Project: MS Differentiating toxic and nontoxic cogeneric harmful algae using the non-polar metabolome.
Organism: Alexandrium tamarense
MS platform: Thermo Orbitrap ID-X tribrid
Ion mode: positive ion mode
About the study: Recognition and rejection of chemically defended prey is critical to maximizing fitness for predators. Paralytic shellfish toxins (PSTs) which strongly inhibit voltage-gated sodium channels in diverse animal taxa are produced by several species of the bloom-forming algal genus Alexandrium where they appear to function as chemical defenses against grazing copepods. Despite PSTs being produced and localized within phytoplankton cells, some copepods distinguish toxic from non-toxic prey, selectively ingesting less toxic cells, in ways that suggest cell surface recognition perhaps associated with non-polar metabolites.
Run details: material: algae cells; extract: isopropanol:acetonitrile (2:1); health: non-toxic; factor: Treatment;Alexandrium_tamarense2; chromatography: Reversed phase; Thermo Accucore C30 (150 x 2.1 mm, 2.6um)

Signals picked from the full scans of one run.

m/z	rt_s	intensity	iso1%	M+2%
986.772	415	7.1e5	-	-
764.574	415	6.8e5	-	-
888.677	415	6.4e5	-	-
908.734	415	2.1e6	72	-
1002.812	415	1.7e6	87	-
835.643	415	1.2e6	48	-
1016.828	415	1.2e6	75	-
1014.755	415	1.2e6	80	-
436.342	415	7.1e5	-	-
978.811	415	6.0e5	71	-
939.727	416	5.6e5	-	-
871.574	416	3.4e6	61	16
937.689	416	2.8e6	76	-
834.718	416	2.2e6	49	-
744.593	416	2.0e6	57	18
915.648	416	1.3e6	71	30
981.774	416	1.1e6	-	-
780.629	416	1.1e6	63	20
901.584	416	7.3e5	63	-
886.744	416	6.7e5	-	-
1192.881	416	5.9e5	78	-
860.734	417	1.4e6	-	-
994.786	417	1.2e6	59	27
900.729	417	9.5e5	66	-
1178.917	417	9.0e5	92	32
839.674	417	7.6e5	64	-
965.663	418	2.5e6	78	-
1044.802	418	1.9e6	83	-
898.692	418	1.6e6	-	-
872.677	418	1.5e6	-	-
914.724	418	1.0e6	-	-
810.719	418	7.3e5	55	-
808.682	418	6.7e5	31	-
948.708	418	4.6e6	63	20
1030.786	418	3.2e6	64	-
946.771	418	2.7e6	58	-
941.663	418	2.7e6	69	-
899.695	418	2.3e6	44	-
964.739	418	2.1e6	85	-
982.750	418	1.8e6	76	-
